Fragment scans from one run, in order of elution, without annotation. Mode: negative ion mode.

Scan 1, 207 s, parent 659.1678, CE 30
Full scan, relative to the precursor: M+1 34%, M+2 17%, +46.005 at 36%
mass;height
161.274;39
191.056;30
305.070;1000

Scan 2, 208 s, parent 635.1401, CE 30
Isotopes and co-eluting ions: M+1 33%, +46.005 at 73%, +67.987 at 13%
mass;height
225.113;78
305.071;1000
307.068;133

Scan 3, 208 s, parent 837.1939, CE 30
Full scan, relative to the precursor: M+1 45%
mass;height
134.298;14
145.124;17
305.071;1000
372.028;29

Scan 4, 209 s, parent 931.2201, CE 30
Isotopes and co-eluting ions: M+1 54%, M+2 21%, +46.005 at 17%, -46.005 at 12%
mass;height
305.071;1000

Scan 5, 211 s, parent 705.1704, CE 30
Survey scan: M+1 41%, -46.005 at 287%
mass;height
191.055;266
321.043;135
339.051;645
513.104;1000

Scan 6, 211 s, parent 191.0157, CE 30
mass;height
111.046;1000

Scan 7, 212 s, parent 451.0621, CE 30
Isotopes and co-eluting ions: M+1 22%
mass;height
191.056;1000
393.055;29

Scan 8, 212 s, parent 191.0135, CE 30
mass;height
111.047;1000

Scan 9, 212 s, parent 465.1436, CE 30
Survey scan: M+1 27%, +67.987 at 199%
mass;height
191.056;223
192.996;26
465.144;1000

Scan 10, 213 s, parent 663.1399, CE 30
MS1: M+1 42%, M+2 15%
mass;height
225.113;40
282.505;10
305.070;1000

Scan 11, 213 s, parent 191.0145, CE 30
mass;height
109.029;1000

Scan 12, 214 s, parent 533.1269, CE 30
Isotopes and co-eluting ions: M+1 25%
mass;height
135.045;294
161.023;163
173.046;508
179.036;455
191.056;1000
208.054;139
219.030;264
335.080;194
341.056;310
353.088;224

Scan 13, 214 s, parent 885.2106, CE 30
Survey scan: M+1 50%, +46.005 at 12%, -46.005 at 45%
mass;height
191.055;111
269.079;88
313.073;128
339.052;783
369.081;301
483.276;28
531.115;1000
885.209;104

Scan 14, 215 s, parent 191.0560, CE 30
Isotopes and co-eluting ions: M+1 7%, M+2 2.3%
mass;height
109.028;1000

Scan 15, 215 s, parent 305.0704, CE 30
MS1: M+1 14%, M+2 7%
mass;height
147.081;431
225.113;1000

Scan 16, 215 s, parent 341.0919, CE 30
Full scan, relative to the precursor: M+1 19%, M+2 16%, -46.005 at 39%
mass;height
135.045;259
137.024;177
241.003;253
341.090;1000

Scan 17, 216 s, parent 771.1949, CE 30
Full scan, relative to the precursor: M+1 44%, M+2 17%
mass;height
239.060;1000
301.038;165
339.050;90
463.092;119
608.145;62
609.150;266
771.202;712

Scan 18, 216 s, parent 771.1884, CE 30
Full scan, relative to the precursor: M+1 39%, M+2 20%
mass;height
239.059;1000
301.037;104
339.050;137
463.086;117
609.144;196

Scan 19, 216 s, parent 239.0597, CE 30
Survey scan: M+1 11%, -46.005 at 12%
mass;height
113.097;1000

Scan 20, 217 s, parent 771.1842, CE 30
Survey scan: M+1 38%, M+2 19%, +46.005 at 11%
mass;height
137.026;14
239.060;1000
301.035;33
339.050;113
463.089;51
487.128;34
501.928;16
531.118;96
608.145;28
609.143;51

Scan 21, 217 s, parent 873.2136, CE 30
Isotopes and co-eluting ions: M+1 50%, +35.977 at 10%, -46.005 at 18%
mass;height
247.862;17
341.091;1000

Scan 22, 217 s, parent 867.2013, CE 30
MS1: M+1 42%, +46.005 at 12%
mass;height
229.017;217
335.080;337
339.051;578
351.077;231
513.102;759
513.738;85
675.134;529
705.170;539
867.204;1000

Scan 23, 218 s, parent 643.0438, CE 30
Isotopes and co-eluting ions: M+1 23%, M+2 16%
mass;height
173.044;278
191.055;615
248.985;207
327.035;923
339.051;579
371.024;1000
519.102;223
643.045;402

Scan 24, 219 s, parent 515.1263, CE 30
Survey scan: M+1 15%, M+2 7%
mass;height
161.024;624
173.044;466
179.035;385
191.056;1000
279.028;141
281.045;129
297.076;119
323.061;234
341.065;311

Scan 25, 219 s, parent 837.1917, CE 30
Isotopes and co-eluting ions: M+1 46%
mass;height
305.070;1000
305.107;87
339.054;34
531.113;43

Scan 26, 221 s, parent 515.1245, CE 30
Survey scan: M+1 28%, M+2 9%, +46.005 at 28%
mass;height
161.024;1000
173.045;243
179.034;369
191.056;898
281.045;305
297.076;145
323.057;426
341.069;150
471.154;155
515.119;210

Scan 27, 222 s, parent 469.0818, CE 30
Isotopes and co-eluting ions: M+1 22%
mass;height
122.975;47
133.050;271
134.037;758
149.060;275
173.044;183
178.027;539
193.051;1000
275.020;129
329.070;217
387.166;236

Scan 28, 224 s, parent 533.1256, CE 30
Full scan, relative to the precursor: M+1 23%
mass;height
135.045;490
173.045;1000
179.035;732
191.056;901
207.051;792
208.055;436
209.058;392
339.050;222
341.056;205
353.087;262

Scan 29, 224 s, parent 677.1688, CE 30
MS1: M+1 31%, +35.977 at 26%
mass;height
179.035;229
191.056;256
305.107;171
335.077;130
341.089;367
353.087;1000
403.055;120
515.116;219
515.140;972
677.170;195

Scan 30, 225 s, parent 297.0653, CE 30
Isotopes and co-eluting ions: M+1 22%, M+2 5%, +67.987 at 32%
mass;height
135.045;1000
155.109;337
171.101;459
217.109;403

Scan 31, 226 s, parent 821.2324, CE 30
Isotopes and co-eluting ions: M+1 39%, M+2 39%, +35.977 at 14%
mass;height
223.005;24
304.981;54
305.070;328
305.107;1000
353.089;30
515.122;87

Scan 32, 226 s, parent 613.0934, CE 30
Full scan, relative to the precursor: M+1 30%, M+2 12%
mass;height
135.045;63
161.026;48
173.045;264
179.034;346
191.056;344
335.074;43
353.089;1000
515.120;294

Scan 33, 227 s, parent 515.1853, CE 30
mass;height
134.037;11
135.045;250
137.024;20
155.035;51
161.024;92
173.045;439
179.035;834
191.056;1000
335.077;46
353.088;199

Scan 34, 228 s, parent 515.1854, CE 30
mass;height
135.045;235
137.024;16
155.035;42
161.024;87
173.045;387
179.035;814
191.056;1000
335.077;40
353.088;193

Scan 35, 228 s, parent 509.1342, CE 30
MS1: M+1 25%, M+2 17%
mass;height
259.012;513
354.092;481
509.136;1000

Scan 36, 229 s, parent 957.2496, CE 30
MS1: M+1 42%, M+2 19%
mass;height
316.881;12
353.089;25
439.107;61
440.113;76
441.123;1000
441.921;13
442.853;12
515.121;115
516.122;34

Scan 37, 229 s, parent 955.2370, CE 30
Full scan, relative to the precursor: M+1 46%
mass;height
353.086;43
438.995;11
439.108;1000
515.121;130
515.886;10
516.122;18

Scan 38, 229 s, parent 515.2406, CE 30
mass;height
135.045;195
137.024;10
155.035;29
161.024;56
173.045;222
179.035;722
191.056;1000
335.078;27
353.088;188

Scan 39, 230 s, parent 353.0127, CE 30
mass;height
107.051;17
127.041;26
133.934;14
134.037;96
135.044;731
161.025;22
173.046;54
179.035;306
191.056;1000

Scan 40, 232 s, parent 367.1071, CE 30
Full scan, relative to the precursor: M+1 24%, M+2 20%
mass;height
151.004;590
191.057;779
227.130;1000

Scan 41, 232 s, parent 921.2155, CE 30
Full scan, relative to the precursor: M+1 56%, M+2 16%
mass;height
241.004;11
405.086;1000
405.435;13
505.100;69
515.123;66
516.128;17

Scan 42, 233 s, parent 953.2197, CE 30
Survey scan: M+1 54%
mass;height
353.088;10
357.135;11
437.051;15
437.092;1000
515.119;52
516.123;15

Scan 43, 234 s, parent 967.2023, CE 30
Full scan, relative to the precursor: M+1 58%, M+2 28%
mass;height
437.090;18
449.148;35
450.152;72
451.071;1000
451.159;123
451.517;17
503.123;17
515.120;50
516.123;16

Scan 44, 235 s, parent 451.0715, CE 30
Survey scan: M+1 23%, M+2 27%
mass;height
326.080;1000
338.078;720
353.108;386
451.071;850

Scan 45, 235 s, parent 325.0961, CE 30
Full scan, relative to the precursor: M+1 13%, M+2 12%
mass;height
165.127;570
183.138;667
201.150;520
209.119;657
227.129;517
245.140;1000

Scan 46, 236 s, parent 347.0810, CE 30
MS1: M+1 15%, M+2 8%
mass;height
135.047;1000

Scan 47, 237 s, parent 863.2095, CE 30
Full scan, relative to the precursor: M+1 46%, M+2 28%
mass;height
335.022;33
347.081;1000
515.121;17
701.140;13

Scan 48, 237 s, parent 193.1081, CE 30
mass;height
104.027;13
105.034;24
106.042;12
108.021;17
115.018;21
132.021;143
132.997;13
133.029;1000
134.037;131
161.024;103

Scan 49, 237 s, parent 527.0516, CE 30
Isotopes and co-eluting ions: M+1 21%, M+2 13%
mass;height
109.029;92
153.019;424
161.024;290
179.034;176
203.035;70
210.992;918
293.067;1000
365.017;104
373.025;339
447.092;75

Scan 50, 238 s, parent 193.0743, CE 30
mass;height
104.026;14
105.034;27
106.042;11
108.021;19
115.019;21
132.021;141
133.029;1000
134.037;124
161.024;104

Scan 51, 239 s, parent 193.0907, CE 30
mass;height
104.026;12
105.034;29
106.042;11
108.021;18
115.019;16
132.021;153
133.029;1000
134.037;121
161.024;95

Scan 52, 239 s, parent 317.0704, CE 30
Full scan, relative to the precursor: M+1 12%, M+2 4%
mass;height
165.389;1000

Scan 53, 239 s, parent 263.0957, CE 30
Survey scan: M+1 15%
mass;height
133.069;1000

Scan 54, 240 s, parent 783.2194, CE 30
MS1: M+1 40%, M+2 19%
mass;height
267.091;1000
267.855;10
515.121;16

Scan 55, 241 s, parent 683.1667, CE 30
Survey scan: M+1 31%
mass;height
173.045;218
191.054;95
223.134;63
441.178;1000
441.942;32
603.203;237
683.164;501

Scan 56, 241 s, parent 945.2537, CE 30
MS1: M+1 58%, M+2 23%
mass;height
266.926;38
266.965;32
267.093;1000
267.164;52
267.180;27
267.328;25
267.796;27
268.290;24
515.120;34
677.152;81

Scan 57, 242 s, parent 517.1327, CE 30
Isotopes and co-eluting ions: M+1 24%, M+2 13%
mass;height
133.029;77
135.045;119
161.024;1000
173.046;143
179.035;215
181.040;61
191.055;124
192.058;59
193.061;60
473.143;127

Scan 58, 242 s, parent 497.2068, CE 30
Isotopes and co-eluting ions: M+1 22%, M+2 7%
mass;height
161.024;78
177.040;158
194.994;22
256.998;246
314.047;16
416.987;47
451.329;103
497.206;1000

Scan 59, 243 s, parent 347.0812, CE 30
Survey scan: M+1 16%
mass;height
259.611;1000

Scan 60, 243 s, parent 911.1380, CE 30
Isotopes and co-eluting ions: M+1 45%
mass;height
267.090;16
315.052;854
315.182;19
395.009;1000
578.992;13

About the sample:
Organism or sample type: Ipomoea batatas
Acquired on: Shimadzu LCMS-9030
Sample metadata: method: reversed-phase C18, negative mode, Shimadzu LCMS-9030 qTOF; extract: 80% methanol; material: leaves; strain: Atacama; number: 2; sample source: leaves Biological Replication
Data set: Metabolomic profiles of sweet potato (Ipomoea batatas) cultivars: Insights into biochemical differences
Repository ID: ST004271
